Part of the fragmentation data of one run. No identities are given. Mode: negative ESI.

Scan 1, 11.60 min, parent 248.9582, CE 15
Mz 50.920 Int 318
Mz 112.986 Int 468
Mz 119.050 Int 531
Mz 133.099 Int 978
Mz 149.024 Int 595
Mz 150.000 Int 319
Mz 154.022 Int 319
Mz 163.005 Int 553
Mz 169.104 Int 404
Mz 176.953 Int 468
Mz 195.007 Int 680
Mz 205.085 Int 999
Mz 233.110 Int 424

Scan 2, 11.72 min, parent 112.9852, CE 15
Mz 73.195 Int 999
Mz 83.942 Int 726
Mz 106.668 Int 954

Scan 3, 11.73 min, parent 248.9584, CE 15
Mz 102.054 Int 531
Mz 165.054 Int 574
Mz 177.088 Int 999
Mz 191.951 Int 553
Mz 205.090 Int 361
Mz 207.138 Int 425
Mz 234.112 Int 680

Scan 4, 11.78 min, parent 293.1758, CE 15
Mz 75.098 Int 13
Mz 79.954 Int 13
Mz 96.960 Int 346
Mz 100.933 Int 30
Mz 154.997 Int 17
Mz 161.097 Int 16
Mz 163.005 Int 32
Mz 167.058 Int 24
Mz 183.010 Int 13
Mz 192.048 Int 53
Mz 198.922 Int 14
Mz 210.079 Int 17
Mz 216.853 Int 13
Mz 225.109 Int 19
Mz 226.051 Int 28
Mz 227.102 Int 12
Mz 227.189 Int 13
Mz 260.132 Int 28
Mz 293.176 Int 999

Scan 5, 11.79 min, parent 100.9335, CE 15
Mz 99.924 Int 716
Mz 99.928 Int 999
Mz 100.925 Int 596

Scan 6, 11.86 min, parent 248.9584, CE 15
Mz 92.024 Int 999
Mz 112.986 Int 572
Mz 129.052 Int 466
Mz 131.049 Int 377
Mz 160.007 Int 666
Mz 163.003 Int 311
Mz 174.057 Int 444
Mz 178.057 Int 466
Mz 207.103 Int 644
Mz 208.045 Int 666
Mz 219.063 Int 333
Mz 228.040 Int 444

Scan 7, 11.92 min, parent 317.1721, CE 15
Mz 82.005 Int 87
Mz 105.071 Int 85
Mz 111.044 Int 246
Mz 115.054 Int 76
Mz 119.052 Int 93
Mz 133.066 Int 554
Mz 136.987 Int 221
Mz 137.024 Int 82
Mz 149.057 Int 77
Mz 152.048 Int 405
Mz 165.051 Int 139
Mz 179.071 Int 117
Mz 180.043 Int 166
Mz 190.024 Int 109
Mz 190.058 Int 90
Mz 200.119 Int 85
Mz 205.047 Int 576
Mz 205.086 Int 999
Mz 206.000 Int 79
Mz 206.088 Int 153
Mz 220.108 Int 565
Mz 221.112 Int 83
Mz 233.080 Int 708
Mz 234.084 Int 98
Mz 248.103 Int 628
Mz 249.109 Int 103
Mz 251.125 Int 85
Mz 317.168 Int 541

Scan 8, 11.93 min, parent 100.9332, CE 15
Mz 83.929 Int 294
Mz 100.934 Int 999

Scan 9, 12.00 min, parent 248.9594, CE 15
Mz 82.051 Int 843
Mz 111.008 Int 718
Mz 126.847 Int 500
Mz 150.002 Int 531
Mz 158.071 Int 500
Mz 191.037 Int 999
Mz 191.951 Int 468
Mz 193.117 Int 937
Mz 234.115 Int 780

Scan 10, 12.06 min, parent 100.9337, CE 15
Mz 99.925 Int 888
Mz 99.930 Int 332
Mz 100.925 Int 264
Mz 100.935 Int 999

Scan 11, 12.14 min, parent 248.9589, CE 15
Mz 105.036 Int 341
Mz 111.020 Int 391
Mz 114.063 Int 329
Mz 142.975 Int 177
Mz 150.003 Int 999
Mz 165.019 Int 278
Mz 181.010 Int 455
Mz 193.202 Int 291
Mz 205.086 Int 278
Mz 222.055 Int 202

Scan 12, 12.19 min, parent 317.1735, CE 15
Mz 82.004 Int 345
Mz 107.051 Int 82
Mz 111.045 Int 718
Mz 133.064 Int 757
Mz 143.086 Int 135
Mz 152.048 Int 419
Mz 164.084 Int 101
Mz 177.053 Int 251
Mz 178.062 Int 87
Mz 187.078 Int 92
Mz 193.049 Int 101
Mz 193.061 Int 115
Mz 205.048 Int 337
Mz 205.087 Int 511
Mz 205.091 Int 274
Mz 206.050 Int 88
Mz 206.057 Int 85
Mz 219.101 Int 231
Mz 220.106 Int 116
Mz 220.113 Int 140
Mz 233.080 Int 588
Mz 234.085 Int 183
Mz 248.103 Int 361
Mz 249.110 Int 82
Mz 249.125 Int 96
Mz 262.132 Int 178
Mz 271.228 Int 149
Mz 317.171 Int 999

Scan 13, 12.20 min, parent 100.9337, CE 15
Mz 62.360 Int 487
Mz 83.931 Int 999

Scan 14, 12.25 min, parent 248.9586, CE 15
Mz 85.059 Int 615
Mz 111.006 Int 717
Mz 164.993 Int 563
Mz 184.097 Int 999
Mz 191.953 Int 743
Mz 205.973 Int 845
Mz 244.243 Int 359

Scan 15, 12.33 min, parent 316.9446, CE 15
Mz 59.986 Int 102
Mz 82.007 Int 292
Mz 101.041 Int 102
Mz 111.047 Int 170
Mz 112.984 Int 299
Mz 114.888 Int 141
Mz 133.069 Int 190
Mz 135.043 Int 109
Mz 136.989 Int 161
Mz 146.059 Int 109
Mz 150.066 Int 299
Mz 152.049 Int 956
Mz 153.015 Int 102
Mz 165.058 Int 163
Mz 167.049 Int 258
Mz 168.000 Int 150
Mz 180.044 Int 190
Mz 181.002 Int 163
Mz 193.048 Int 224
Mz 197.190 Int 129
Mz 205.051 Int 340
Mz 205.087 Int 102
Mz 206.085 Int 109
Mz 206.169 Int 109
Mz 219.104 Int 143
Mz 233.078 Int 999
Mz 248.100 Int 367
Mz 278.985 Int 190

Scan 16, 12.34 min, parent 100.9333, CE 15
Mz 83.930 Int 693
Mz 100.932 Int 999

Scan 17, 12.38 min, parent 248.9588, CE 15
Mz 107.977 Int 278
Mz 108.046 Int 999
Mz 109.066 Int 383
Mz 141.055 Int 740
Mz 145.032 Int 333
Mz 158.953 Int 423
Mz 173.087 Int 333
Mz 184.097 Int 278
Mz 193.839 Int 296
Mz 195.046 Int 370
Mz 198.043 Int 444
Mz 223.057 Int 537
Mz 233.961 Int 278
Mz 235.016 Int 370

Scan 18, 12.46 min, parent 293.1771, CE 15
Mz 96.960 Int 362
Mz 97.961 Int 45
Mz 98.956 Int 284
Mz 107.012 Int 77
Mz 111.009 Int 103
Mz 111.943 Int 56
Mz 157.087 Int 64
Mz 166.028 Int 61
Mz 209.081 Int 67
Mz 218.042 Int 61
Mz 256.038 Int 78
Mz 262.111 Int 59
Mz 266.029 Int 56
Mz 293.177 Int 999

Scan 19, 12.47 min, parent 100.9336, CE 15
Mz 99.926 Int 999
Mz 100.925 Int 316
Mz 100.935 Int 840

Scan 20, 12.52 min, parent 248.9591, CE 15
Mz 76.053 Int 529
Mz 116.929 Int 294
Mz 121.028 Int 783
Mz 125.898 Int 509
Mz 136.146 Int 333
Mz 164.046 Int 490
Mz 183.055 Int 450
Mz 184.100 Int 606
Mz 186.962 Int 313
Mz 205.010 Int 548
Mz 235.013 Int 350
Mz 235.030 Int 999

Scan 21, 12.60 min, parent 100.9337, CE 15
Mz 76.786 Int 999
Mz 83.930 Int 419

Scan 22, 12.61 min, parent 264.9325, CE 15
Mz 96.960 Int 110
Mz 99.924 Int 103
Mz 99.927 Int 153
Mz 133.029 Int 160
Mz 134.008 Int 193
Mz 134.121 Int 215
Mz 137.009 Int 144
Mz 143.049 Int 193
Mz 165.978 Int 999
Mz 166.956 Int 105
Mz 166.981 Int 464
Mz 176.071 Int 105
Mz 181.043 Int 110
Mz 182.969 Int 132
Mz 192.029 Int 237
Mz 197.061 Int 193
Mz 201.111 Int 110
Mz 205.937 Int 138
Mz 207.944 Int 83
Mz 215.020 Int 149
Mz 220.939 Int 138
Mz 250.091 Int 83
Mz 251.033 Int 83
Mz 251.046 Int 193

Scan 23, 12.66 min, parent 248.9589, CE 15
Mz 57.898 Int 849
Mz 112.986 Int 375
Mz 118.928 Int 699
Mz 138.913 Int 375
Mz 145.026 Int 375
Mz 185.023 Int 999
Mz 206.963 Int 425
Mz 207.026 Int 575

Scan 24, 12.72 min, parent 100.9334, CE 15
Mz 56.406 Int 654
Mz 58.074 Int 652
Mz 83.932 Int 654
Mz 90.606 Int 999

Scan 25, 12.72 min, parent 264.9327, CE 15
Mz 120.022 Int 239
Mz 120.056 Int 249
Mz 121.004 Int 283
Mz 124.986 Int 358
Mz 125.038 Int 343
Mz 134.006 Int 432
Mz 136.003 Int 283
Mz 144.888 Int 373
Mz 165.977 Int 775
Mz 167.974 Int 581
Mz 171.985 Int 731
Mz 172.062 Int 388
Mz 177.006 Int 313
Mz 189.938 Int 253
Mz 196.049 Int 626
Mz 205.935 Int 999
Mz 210.963 Int 477
Mz 224.033 Int 432
Mz 236.940 Int 283
Mz 237.030 Int 253
Mz 238.071 Int 239

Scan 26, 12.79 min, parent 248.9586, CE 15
Mz 123.041 Int 666
Mz 123.065 Int 313
Mz 131.038 Int 509
Mz 139.998 Int 529
Mz 141.821 Int 960
Mz 142.006 Int 372
Mz 157.056 Int 391
Mz 176.953 Int 372
Mz 178.978 Int 783
Mz 220.145 Int 411
Mz 222.107 Int 431
Mz 231.964 Int 999
Mz 233.990 Int 274
Mz 234.109 Int 333

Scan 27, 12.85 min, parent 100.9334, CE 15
Mz 99.928 Int 999
Mz 100.925 Int 624
Mz 100.934 Int 546
Mz 100.962 Int 250

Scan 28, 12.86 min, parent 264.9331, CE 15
Mz 65.003 Int 377
Mz 95.014 Int 377
Mz 99.924 Int 505
Mz 112.937 Int 393
Mz 116.928 Int 246
Mz 118.944 Int 246
Mz 134.006 Int 999
Mz 159.933 Int 360
Mz 165.979 Int 737
Mz 168.867 Int 409
Mz 195.911 Int 442
Mz 197.063 Int 311
Mz 205.935 Int 524
Mz 219.045 Int 393

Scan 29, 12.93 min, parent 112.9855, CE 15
Mz 72.232 Int 468
Mz 99.926 Int 999

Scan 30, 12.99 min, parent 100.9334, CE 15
Mz 83.928 Int 777
Mz 100.934 Int 999

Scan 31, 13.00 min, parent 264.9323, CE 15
Mz 99.924 Int 43
Mz 99.928 Int 209
Mz 100.926 Int 118
Mz 101.924 Int 73
Mz 116.927 Int 73
Mz 123.010 Int 66
Mz 134.007 Int 338
Mz 135.048 Int 92
Mz 138.017 Int 162
Mz 141.913 Int 210
Mz 145.075 Int 83
Mz 159.046 Int 83
Mz 164.925 Int 75
Mz 165.980 Int 999
Mz 167.971 Int 140
Mz 171.983 Int 66
Mz 177.942 Int 61
Mz 191.953 Int 92
Mz 194.039 Int 75
Mz 195.043 Int 123
Mz 197.031 Int 189
Mz 204.070 Int 66
Mz 211.066 Int 88
Mz 235.018 Int 158
Mz 239.008 Int 83
Mz 251.001 Int 92
Mz 251.048 Int 149
Mz 252.043 Int 101

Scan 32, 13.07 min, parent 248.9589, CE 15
Mz 123.979 Int 789
Mz 132.900 Int 973
Mz 136.041 Int 462
Mz 145.029 Int 999
Mz 167.031 Int 447
Mz 169.052 Int 894
Mz 179.973 Int 920
Mz 191.953 Int 710
Mz 224.088 Int 500

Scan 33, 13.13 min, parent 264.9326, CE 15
Mz 94.053 Int 130
Mz 96.960 Int 116
Mz 103.053 Int 122
Mz 112.986 Int 152
Mz 115.903 Int 326
Mz 131.036 Int 130
Mz 134.004 Int 130
Mz 165.979 Int 999
Mz 167.976 Int 239
Mz 172.980 Int 152
Mz 185.025 Int 123
Mz 194.970 Int 159
Mz 196.097 Int 224
Mz 197.079 Int 188
Mz 198.030 Int 138
Mz 205.941 Int 427
Mz 209.055 Int 138
Mz 217.955 Int 159
Mz 236.931 Int 109

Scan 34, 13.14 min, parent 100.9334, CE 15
Mz 99.926 Int 970
Mz 100.936 Int 999

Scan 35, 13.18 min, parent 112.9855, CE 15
Mz 73.000 Int 289
Mz 99.922 Int 692
Mz 99.925 Int 999
Mz 101.038 Int 557

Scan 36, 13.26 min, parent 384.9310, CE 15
Mz 93.991 Int 645
Mz 102.947 Int 283
Mz 112.984 Int 920
Mz 112.988 Int 999
Mz 116.035 Int 393
Mz 178.944 Int 283
Mz 180.067 Int 645
Mz 186.935 Int 378
Mz 190.994 Int 582
Mz 200.984 Int 708
Mz 209.908 Int 268
Mz 253.077 Int 472
Mz 253.173 Int 425
Mz 307.107 Int 724
Mz 318.122 Int 488
Mz 322.092 Int 503
Mz 325.183 Int 409
Mz 340.201 Int 220
Mz 358.982 Int 315

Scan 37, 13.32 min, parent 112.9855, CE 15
Mz 54.183 Int 999
Mz 57.808 Int 483
Mz 60.436 Int 515
Mz 91.828 Int 764

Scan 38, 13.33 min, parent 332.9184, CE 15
Mz 112.986 Int 999
Mz 113.012 Int 208
Mz 125.900 Int 235
Mz 166.068 Int 761
Mz 169.042 Int 148
Mz 193.063 Int 198
Mz 220.105 Int 188
Mz 226.094 Int 297
Mz 253.052 Int 346
Mz 277.880 Int 168
Mz 294.131 Int 178
Mz 308.114 Int 188

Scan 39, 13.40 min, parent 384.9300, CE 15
Mz 57.053 Int 55
Mz 59.013 Int 46
Mz 69.944 Int 77
Mz 108.990 Int 64
Mz 112.986 Int 999
Mz 124.022 Int 45
Mz 148.985 Int 70
Mz 151.946 Int 154
Mz 166.995 Int 129
Mz 187.937 Int 39
Mz 206.977 Int 52
Mz 228.952 Int 48
Mz 232.966 Int 45
Mz 236.100 Int 50
Mz 243.982 Int 50
Mz 260.845 Int 88
Mz 267.028 Int 88
Mz 272.995 Int 38
Mz 283.176 Int 63
Mz 284.996 Int 61
Mz 303.103 Int 68
Mz 306.056 Int 63
Mz 317.124 Int 54
Mz 317.860 Int 55
Mz 329.986 Int 57
Mz 341.100 Int 79
Mz 368.085 Int 43
Mz 371.074 Int 41

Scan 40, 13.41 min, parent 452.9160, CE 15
Mz 112.987 Int 999
Mz 132.044 Int 212
Mz 153.065 Int 147
Mz 155.951 Int 147
Mz 179.055 Int 141
Mz 179.069 Int 159
Mz 184.058 Int 129
Mz 192.972 Int 217
Mz 195.005 Int 182
Mz 196.038 Int 141
Mz 197.056 Int 118
Mz 199.008 Int 447
Mz 204.982 Int 112
Mz 204.996 Int 112
Mz 214.049 Int 259
Mz 236.847 Int 123
Mz 236.907 Int 141
Mz 240.871 Int 217
Mz 269.063 Int 294
Mz 270.248 Int 229
Mz 270.860 Int 176
Mz 272.121 Int 194
Mz 273.821 Int 147
Mz 293.147 Int 112
Mz 312.195 Int 194
Mz 370.063 Int 165
Mz 373.178 Int 141
Mz 411.035 Int 118

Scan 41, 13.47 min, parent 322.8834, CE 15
Mz 86.976 Int 201
Mz 96.960 Int 64
Mz 101.952 Int 103
Mz 102.935 Int 118
Mz 102.971 Int 134
Mz 105.929 Int 58
Mz 118.965 Int 66
Mz 119.049 Int 122
Mz 130.966 Int 999
Mz 132.928 Int 74
Mz 146.959 Int 271
Mz 148.957 Int 72
Mz 158.938 Int 81
Mz 160.979 Int 68
Mz 170.003 Int 110
Mz 171.875 Int 101
Mz 174.953 Int 179
Mz 174.958 Int 299
Mz 175.960 Int 62
Mz 178.931 Int 68
Mz 183.011 Int 790
Mz 184.021 Int 202
Mz 232.887 Int 83
Mz 238.861 Int 89
Mz 239.072 Int 66
Mz 254.853 Int 83
Mz 261.221 Int 184
Mz 307.955 Int 81

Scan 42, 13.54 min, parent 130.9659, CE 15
Mz 57.097 Int 999
Mz 88.758 Int 971

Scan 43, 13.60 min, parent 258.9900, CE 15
Mz 77.041 Int 89
Mz 79.956 Int 93
Mz 84.065 Int 111
Mz 97.957 Int 50
Mz 101.924 Int 54
Mz 102.949 Int 72
Mz 105.035 Int 54
Mz 107.049 Int 276
Mz 108.055 Int 68
Mz 118.942 Int 437
Mz 131.895 Int 64
Mz 134.040 Int 93
Mz 135.045 Int 999
Mz 136.050 Int 61
Mz 139.005 Int 115
Mz 141.889 Int 75
Mz 144.978 Int 79
Mz 156.892 Int 161
Mz 163.026 Int 64
Mz 166.982 Int 107
Mz 172.982 Int 50
Mz 187.009 Int 136
Mz 197.139 Int 82
Mz 201.010 Int 72
Mz 211.244 Int 93
Mz 237.183 Int 54
Mz 244.824 Int 57
Mz 244.842 Int 72

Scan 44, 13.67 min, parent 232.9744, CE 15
Mz 99.952 Int 541
Mz 104.928 Int 453
Mz 108.022 Int 812
Mz 109.028 Int 791
Mz 135.006 Int 827
Mz 135.010 Int 460
Mz 146.937 Int 458
Mz 152.919 Int 853
Mz 153.017 Int 958
Mz 168.864 Int 999
Mz 176.903 Int 333
Mz 189.109 Int 437
Mz 198.893 Int 416
Mz 214.963 Int 375
Mz 215.967 Int 603
Mz 218.859 Int 500

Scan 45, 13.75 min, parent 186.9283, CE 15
Mz 57.050 Int 320
Mz 79.071 Int 471
Mz 79.960 Int 528
Mz 94.980 Int 999
Mz 109.027 Int 396
Mz 118.942 Int 336
Mz 142.940 Int 320
Mz 145.031 Int 415
Mz 145.878 Int 396
Mz 149.899 Int 490
Mz 166.863 Int 452

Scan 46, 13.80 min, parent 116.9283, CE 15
Mz 77.900 Int 359
Mz 99.926 Int 999
Mz 100.925 Int 587
Mz 105.876 Int 461
Mz 116.926 Int 922

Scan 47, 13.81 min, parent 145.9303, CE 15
Mz 102.971 Int 999

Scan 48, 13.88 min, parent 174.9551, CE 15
Mz 87.981 Int 967
Mz 92.012 Int 709
Mz 138.911 Int 483
Mz 138.935 Int 999
Mz 160.894 Int 741

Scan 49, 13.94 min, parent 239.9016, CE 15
Mz 89.940 Int 364
Mz 89.943 Int 138
Mz 96.959 Int 165
Mz 132.904 Int 856
Mz 133.899 Int 176
Mz 135.932 Int 187
Mz 146.961 Int 538
Mz 147.893 Int 165
Mz 148.899 Int 274
Mz 149.899 Int 176
Mz 149.906 Int 999
Mz 150.915 Int 960
Mz 151.887 Int 812
Mz 152.890 Int 606
Mz 162.894 Int 505
Mz 205.825 Int 307
Mz 222.856 Int 593
Mz 224.876 Int 274

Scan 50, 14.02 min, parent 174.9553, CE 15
Mz 85.626 Int 675
Mz 86.978 Int 540
Mz 113.617 Int 594
Mz 146.958 Int 430
Mz 160.042 Int 999

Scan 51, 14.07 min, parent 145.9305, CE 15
Mz 145.890 Int 999

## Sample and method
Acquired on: Waters SYNAPT G2-S
